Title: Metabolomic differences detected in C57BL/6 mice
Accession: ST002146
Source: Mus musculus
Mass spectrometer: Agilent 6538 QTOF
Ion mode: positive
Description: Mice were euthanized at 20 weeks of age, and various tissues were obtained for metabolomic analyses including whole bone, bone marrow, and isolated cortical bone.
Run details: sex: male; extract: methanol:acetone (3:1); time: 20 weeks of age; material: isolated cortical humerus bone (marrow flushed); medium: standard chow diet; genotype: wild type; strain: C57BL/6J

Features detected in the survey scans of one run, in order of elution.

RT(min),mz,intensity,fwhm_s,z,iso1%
4.93,124.920,6.9e3,10,-,-
4.93,712.388,6.0e3,10,2,71
4.93,266.835,5.4e3,10,-,-
4.93,426.818,4.6e3,8,-,-
4.93,510.776,4.6e3,7,-,-
4.93,494.806,4.5e3,10,-,-
4.93,226.152,3.8e3,19,-,-
4.93,285.888,3.3e3,11,-,-
4.93,342.856,3.0e3,11,-,-
4.93,301.937,2.6e3,5,-,-
4.93,866.685,2.6e3,10,-,-
4.93,662.724,2.6e3,5,-,-
4.93,578.766,2.6e3,7,-,-
4.93,139.910,2.6e3,10,-,-
4.93,704.704,2.2e3,8,-,-
4.93,484.777,2.2e3,10,-,-
4.93,630.780,2.2e3,10,-,-
4.93,208.880,2.1e3,8,-,-
4.93,714.738,2.0e3,11,-,-
4.93,568.264,2.0e3,5,-,-
4.93,620.749,2.0e3,10,-,-
4.93,280.812,1.9e3,10,-,-
4.93,814.675,1.9e3,8,-,-
4.93,358.834,1.9e3,8,-,-
4.93,772.696,1.9e3,8,-,-
4.93,856.654,1.8e3,7,-,-
4.93,512.775,1.7e3,5,-,-
4.93,411.721,1.6e3,5,-,-
4.93,520.815,1.6e3,8,-,-
4.93,1008.606,1.5e3,5,-,-
4.93,1120.570,1.5e3,5,-,-
4.93,982.601,1.4e3,5,-,-
4.93,706.709,1.4e3,5,-,-
4.93,874.628,1.4e3,5,-,-
4.96,436.224,1.0e4,12,1,25
4.96,118.120,9.6e3,12,-,-
4.96,169.168,7.1e3,33,-,-
4.96,107.070,3.6e3,10,-,-
4.96,442.186,3.6e3,7,-,-
4.96,292.839,2.2e3,10,-,-
4.98,845.404,3.1e3,10,1,51
5.00,209.983,1.2e4,7,-,-
5.00,157.131,8.2e3,5,-,-
5.00,218.170,6.7e3,5,-,-
5.00,168.151,3.5e3,14,-,-
5.02,248.142,6.3e3,7,-,-
5.02,316.206,6.1e3,7,-,-
5.02,403.017,3.6e3,7,-,-
5.02,517.226,2.3e3,15,-,-
5.05,476.132,1.1e4,7,-,-
5.05,339.054,1.0e4,5,-,-
5.05,869.333,6.2e3,5,1,38
5.05,193.120,6.2e3,8,-,-
5.05,482.139,6.0e3,5,-,-
5.05,768.236,5.5e3,7,-,-
5.05,337.142,5.5e3,5,-,-
5.05,317.023,5.1e3,10,-,-
5.05,470.118,5.0e3,5,-,-
5.05,732.259,4.0e3,5,-,-
5.05,863.326,3.7e3,8,-,-
5.05,907.292,3.5e3,4,-,-
5.05,601.193,3.3e3,5,-,-
5.05,637.163,2.7e3,8,-,-
5.05,381.039,2.3e3,10,-,-
5.05,886.318,1.6e3,8,-,-
5.07,569.242,1.2e4,8,1,22
5.07,315.156,1.2e4,5,-,-
5.07,847.353,1.2e4,7,1,36
5.07,152.016,1.1e4,10,-,-
5.07,585.218,1.1e4,7,1,24
5.07,752.260,1.0e4,8,1,37
5.07,831.377,9.1e3,7,-,-
5.07,460.158,8.8e3,11,1,22
5.07,841.294,7.0e3,8,-,-
5.07,448.092,5.6e3,11,-,-
5.07,722.289,4.8e3,7,-,-
5.07,774.243,4.4e3,8,-,-
5.07,710.227,4.2e3,10,1,38
5.07,591.224,3.9e3,7,-,-
5.07,643.173,3.5e3,8,-,-
5.07,883.324,2.7e3,7,-,-
5.07,579.159,2.7e3,8,-,-
5.07,446.225,2.5e3,8,-,-
5.07,279.107,2.3e3,8,-,-
5.07,734.406,2.2e3,10,-,-
5.07,688.248,2.0e3,7,-,-
5.07,512.105,2.0e3,7,-,-
5.07,509.237,1.9e3,7,-,-
5.07,719.227,1.6e3,8,-,-
5.09,304.147,9.1e3,8,-,-
5.09,736.283,7.7e3,7,1,38
5.09,410.135,7.2e3,10,-,-
5.09,621.191,6.9e3,10,-,-
5.09,519.221,6.7e3,8,-,-
5.09,394.206,5.8e3,8,-,-
5.09,225.118,5.7e3,5,-,-
5.09,803.339,4.9e3,5,-,-
5.09,1071.531,4.3e3,5,-,-
5.09,811.403,3.2e3,5,-,-
5.09,627.195,3.1e3,8,-,-
5.09,686.315,2.9e3,5,-,-
5.09,874.931,2.8e3,5,-,-
5.09,650.293,2.7e3,7,-,-
5.09,755.259,2.6e3,5,1,63
5.09,1049.551,2.5e3,5,-,-
5.09,905.311,2.3e3,7,-,-
5.09,940.464,2.2e3,5,-,-
5.09,978.419,2.1e3,5,-,-
5.11,338.247,1.2e4,5,-,-
5.11,605.216,9.1e3,10,1,26
5.11,681.277,5.0e3,8,-,-
5.11,541.202,4.5e3,7,-,-
5.11,490.121,4.5e3,10,-,-
5.11,703.256,4.1e3,8,-,-
5.11,480.247,3.8e3,12,-,-
5.11,672.275,3.1e3,5,-,-
5.11,867.353,2.5e3,7,-,-
5.11,1003.351,2.2e3,7,-,-
5.11,927.299,2.2e3,8,-,-
5.11,1016.388,1.9e3,7,-,-
5.11,872.278,1.8e3,5,-,-
5.11,726.417,1.7e3,10,-,-
5.14,105.043,1.2e4,7,-,-
5.14,436.711,1.0e4,7,2,75
5.14,113.105,7.8e3,16,-,-
5.14,378.200,6.3e3,10,-,-
5.14,474.154,3.2e3,8,-,-
5.14,758.406,2.7e3,10,-,-
5.14,943.279,2.6e3,8,-,-
5.14,967.603,2.5e3,10,1,81
5.14,856.306,2.4e3,5,-,-
5.16,190.102,9.1e3,12,-,-
5.16,387.277,7.1e3,10,-,-
5.16,149.055,5.7e3,8,-,-
5.16,425.748,2.9e3,5,-,-
5.16,419.136,2.9e3,11,-,-
5.16,594.170,2.4e3,7,-,-
5.16,856.538,2.4e3,7,-,-
5.18,231.164,1.3e4,15,-,-
5.18,428.227,1.3e4,11,2,48
5.18,291.151,1.3e4,10,1,21
5.18,242.153,9.7e3,14,-,-
5.18,213.119,8.5e3,11,-,-
5.18,361.044,6.5e3,5,-,-
5.18,441.119,6.4e3,11,-,-
5.18,240.241,5.1e3,11,-,-
5.18,828.502,4.2e3,14,-,-
5.18,326.210,3.2e3,11,-,-
5.18,463.102,3.2e3,8,-,-
5.18,393.164,2.6e3,7,-,-
5.18,413.197,2.4e3,5,-,-
5.18,641.296,2.0e3,12,-,-
5.20,383.031,8.7e3,10,-,-
5.20,216.094,3.9e3,10,-,-
5.20,370.235,3.7e3,8,-,-
5.20,238.223,3.7e3,11,-,-
5.20,215.134,2.8e3,15,-,-
5.20,454.261,2.4e3,8,-,-
5.20,832.501,1.7e3,19,-,-
5.23,690.412,8.6e3,10,1,44
5.23,246.103,7.8e3,7,-,-
5.23,277.135,7.2e3,10,-,-
5.23,599.378,6.8e3,8,1,37
5.23,245.950,6.6e3,8,-,-
5.23,434.236,4.6e3,11,-,-
5.23,376.970,4.2e3,10,-,-
5.23,435.120,3.9e3,5,-,-
5.23,839.550,3.7e3,14,-,-
5.23,236.161,3.6e3,15,-,-
5.23,874.487,3.4e3,16,-,-
5.23,312.193,3.2e3,7,-,-
5.23,523.048,3.2e3,7,-,-
5.23,187.102,2.9e3,26,-,-
5.23,541.340,2.2e3,10,-,-
5.23,333.150,1.9e3,7,-,-
5.23,494.999,1.7e3,8,-,-
5.23,876.494,1.6e3,15,-,-
5.25,168.030,1.2e4,14,-,-
5.25,585.369,1.2e4,8,1,44
5.25,157.166,1.1e4,7,-,-
5.25,196.138,1.1e4,10,-,-
5.25,521.331,1.0e4,5,-,-
5.25,486.317,9.6e3,11,1,40
5.25,307.254,9.5e3,5,-,-
5.25,407.224,7.0e3,11,-,-
5.25,156.135,6.9e3,10,-,-
5.25,214.222,6.3e3,7,-,-
5.25,201.226,6.3e3,7,-,-
5.25,399.006,6.3e3,11,-,-
5.25,218.108,5.8e3,8,-,-
5.25,470.292,5.4e3,7,-,-
5.25,234.103,5.0e3,7,-,-
5.25,126.124,4.9e3,11,-,-
5.25,420.989,4.9e3,7,-,-
5.25,153.086,4.2e3,8,-,-
5.25,226.152,4.1e3,104,-,-
5.25,405.017,4.0e3,10,-,-
5.25,501.068,3.5e3,8,-,-
5.25,414.266,3.4e3,12,-,-
5.25,565.308,3.2e3,10,-,-
5.25,500.306,2.7e3,11,-,-
5.25,305.154,2.6e3,26,-,-
5.25,574.332,2.6e3,11,-,-
5.25,835.517,2.5e3,14,-,-
5.25,414.981,2.5e3,5,-,-
5.25,171.182,2.4e3,25,-,-
5.27,128.140,1.0e4,7,-,-
5.27,268.194,8.1e3,8,-,-
5.27,112.083,7.0e3,5,-,-
5.27,110.067,6.0e3,18,-,-
5.27,483.354,5.6e3,8,-,-
5.27,858.513,5.3e3,14,1,65
5.27,145.166,5.3e3,8,-,-
5.27,420.276,4.6e3,8,-,-
5.27,498.332,4.4e3,8,-,-
5.27,808.503,4.4e3,19,1,53
5.27,520.275,3.7e3,12,-,-
5.27,361.177,3.7e3,8,-,-
5.27,217.097,3.3e3,18,-,-
5.27,508.311,3.2e3,8,-,-
5.27,140.140,3.1e3,7,-,-
5.27,556.314,3.0e3,10,-,-
5.27,643.367,2.9e3,7,-,-
5.27,504.281,2.6e3,15,-,-
5.27,554.282,2.6e3,7,-,-
5.27,200.172,2.5e3,10,-,-
5.27,228.092,2.5e3,12,-,-
5.27,550.326,2.3e3,8,-,-
5.27,532.315,2.2e3,5,-,-
5.27,413.282,1.8e3,10,-,-
5.30,332.034,1.3e4,14,-,-
5.30,563.251,1.1e4,8,-,-
5.30,812.533,1.0e4,20,1,54
5.30,547.279,1.0e4,8,-,-
5.30,367.150,7.1e3,8,-,-
5.30,310.169,6.9e3,5,-,-
5.30,261.128,5.1e3,27,-,-
5.30,222.143,4.9e3,14,-,-
5.30,472.270,4.1e3,8,-,-
5.30,456.287,3.9e3,10,-,-
5.30,525.293,3.8e3,11,-,-
5.30,526.322,3.6e3,10,-,-
5.30,444.280,3.6e3,10,-,-
5.30,211.993,3.3e3,8,-,-
5.30,484.318,3.3e3,12,-,-
5.30,840.561,2.9e3,25,1,73
5.30,572.308,2.7e3,8,-,-
5.30,339.015,2.6e3,8,-,-
5.30,198.125,2.6e3,12,-,-
5.30,648.326,2.5e3,10,-,-
5.30,535.223,2.5e3,8,-,-
5.30,536.302,2.5e3,8,-,-
5.30,559.279,2.5e3,8,-,-
5.30,402.292,2.3e3,5,-,-
5.30,685.313,2.1e3,14,-,-
5.30,784.506,2.0e3,10,-,-
5.30,274.029,2.0e3,10,-,-
5.30,575.324,1.9e3,7,-,-
5.30,389.243,1.9e3,19,-,-
5.32,488.229,8.7e3,11,1,36
5.32,164.024,8.7e3,12,-,-
5.32,788.534,7.9e3,25,1,54
5.32,260.190,7.6e3,11,-,-
5.32,316.225,7.5e3,10,-,-
5.32,265.105,6.3e3,14,-,-
5.32,322.184,6.3e3,8,-,-
5.32,566.317,6.1e3,14,1,47
5.32,252.047,5.1e3,12,-,-
5.32,416.278,4.4e3,10,-,-
5.32,530.343,4.2e3,10,-,-
5.32,326.028,4.1e3,10,-,-
5.32,363.978,4.0e3,15,-,-
5.32,548.305,3.7e3,14,-,-
5.32,422.096,3.3e3,15,-,-
5.32,374.261,3.1e3,5,-,-
5.32,227.966,3.0e3,8,-,-
5.32,572.300,2.9e3,8,-,-
5.32,502.315,2.9e3,8,-,-
5.32,217.103,2.9e3,20,-,-
5.32,437.307,2.8e3,7,-,-
5.32,540.304,2.8e3,10,-,-
5.32,350.210,2.8e3,11,-,-
5.32,255.138,2.7e3,10,-,-
5.32,868.540,2.6e3,11,-,-
5.32,227.063,2.4e3,11,-,-
5.32,720.356,2.2e3,11,-,-
5.32,249.047,2.2e3,10,-,-
5.32,482.299,2.0e3,11,-,-
5.32,479.028,1.9e3,8,-,-
5.32,617.357,1.8e3,8,-,-
5.34,371.320,9.5e3,11,1,26
5.34,109.073,9.4e3,15,-,-
5.34,588.301,7.6e3,12,1,46
5.34,369.205,5.7e3,11,-,-
5.34,261.122,4.7e3,14,-,-
5.34,403.129,4.2e3,12,-,-
5.34,178.006,3.9e3,12,-,-
5.34,466.213,3.7e3,8,-,-
5.34,236.996,3.4e3,7,-,-
5.34,199.985,3.3e3,20,-,-
5.34,156.143,3.2e3,11,-,-
5.34,519.245,3.1e3,10,-,-
5.34,244.072,3.1e3,15,-,-
5.34,175.118,3.1e3,10,-,-
5.34,544.321,2.9e3,15,-,-
5.34,215.961,2.8e3,15,-,-
5.34,299.278,2.2e3,12,-,-
5.34,740.441,1.9e3,11,2,103
5.34,341.023,1.8e3,10,-,-
5.36,409.276,7.8e3,10,-,-
5.36,333.995,7.0e3,10,-,-
5.36,393.302,6.7e3,5,-,-
5.36,580.256,5.6e3,10,-,-
5.36,447.761,5.6e3,10,2,63
5.36,185.958,4.8e3,20,-,-
5.36,201.932,4.0e3,7,-,-
5.36,468.318,3.8e3,11,-,-
5.36,564.299,3.7e3,8,-,-
5.36,197.939,3.6e3,12,-,-
5.36,644.268,3.5e3,8,-,-
5.36,439.251,3.5e3,8,-,-
5.36,899.526,3.5e3,10,-,-
5.36,768.535,3.5e3,15,-,-
5.36,252.053,3.3e3,16,-,-
5.36,112.891,3.2e3,8,-,-
5.36,660.300,2.6e3,10,-,-
5.36,510.328,2.3e3,11,-,-
5.36,294.997,2.1e3,7,-,-
5.39,893.463,1.3e4,10,1,40
5.39,365.273,1.1e4,7,-,-
5.39,606.260,9.3e3,8,-,-
5.39,628.293,5.1e3,11,1,54
5.39,682.403,4.4e3,10,-,-
5.39,343.990,3.5e3,14,-,-
5.39,307.034,3.2e3,12,-,-
5.39,321.105,2.9e3,14,-,-
5.39,198.121,2.9e3,15,-,-
5.39,900.557,2.7e3,10,-,-
5.39,577.303,2.7e3,11,-,-
5.39,598.357,2.5e3,10,-,-
5.39,631.313,2.0e3,10,-,-
5.39,327.002,1.5e3,7,-,-
5.41,381.243,1.3e4,12,1,28
5.41,240.230,8.7e3,10,-,-
5.41,604.292,7.5e3,7,1,35
5.41,166.128,6.0e3,10,-,-
5.41,582.344,5.3e3,7,-,-
5.41,790.547,4.9e3,26,1,43
5.41,620.290,4.3e3,15,-,-
5.41,608.326,4.0e3,11,-,-
5.41,335.993,3.7e3,8,-,-
5.41,338.203,2.8e3,5,-,-
5.41,872.532,2.7e3,12,-,-
5.41,280.183,2.3e3,7,-,-
5.41,724.516,1.9e3,20,-,-
5.41,553.267,1.4e3,14,-,-
5.43,299.121,7.9e3,23,-,-
5.43,207.962,5.7e3,10,-,-
5.43,209.958,4.6e3,10,-,-
5.43,287.047,3.9e3,5,-,-
5.43,337.078,3.9e3,14,-,-
5.43,309.030,3.7e3,10,-,-
5.43,320.046,3.2e3,7,-,-
5.43,454.209,3.1e3,8,-,-
5.43,276.187,2.8e3,14,-,-
5.43,223.945,2.7e3,14,-,-
5.43,492.164,2.5e3,11,-,-
5.43,453.157,2.5e3,12,-,-
5.43,330.015,1.8e3,8,-,-
5.43,394.006,1.7e3,10,-,-
5.43,278.022,1.6e3,11,-,-
5.45,152.115,1.1e4,91,-,-
5.45,318.052,7.6e3,8,-,-
5.45,111.940,6.6e3,26,-,-
5.45,340.034,5.6e3,10,-,-
5.45,476.193,5.0e3,12,1,33
5.45,838.552,4.2e3,10,-,-
5.45,260.167,3.3e3,12,-,-
5.45,597.362,3.3e3,11,-,-
5.45,181.939,2.9e3,16,-,-
5.45,185.029,2.6e3,11,-,-
5.45,349.989,2.6e3,16,-,-
5.45,358.011,2.3e3,12,-,-
5.45,242.976,2.2e3,7,-,-
5.45,104.951,1.9e3,10,-,-
5.45,221.946,1.5e3,11,-,-
5.45,183.933,1.4e3,12,-,-
5.48,126.961,9.6e3,63,-,-
5.48,357.241,9.5e3,27,-,-
5.48,137.106,8.9e3,159,-,-
5.48,269.117,4.1e3,12,-,-
5.48,227.000,4.0e3,8,-,-
5.48,146.115,2.8e3,12,-,-
5.48,328.009,2.8e3,14,-,-
5.48,356.007,2.7e3,7,-,-
5.48,316.052,2.6e3,10,-,-
5.48,379.988,1.7e3,5,-,-
5.48,209.006,1.6e3,18,-,-
5.48,430.995,1.4e3,14,-,-
5.50,112.050,6.3e3,23,-,-
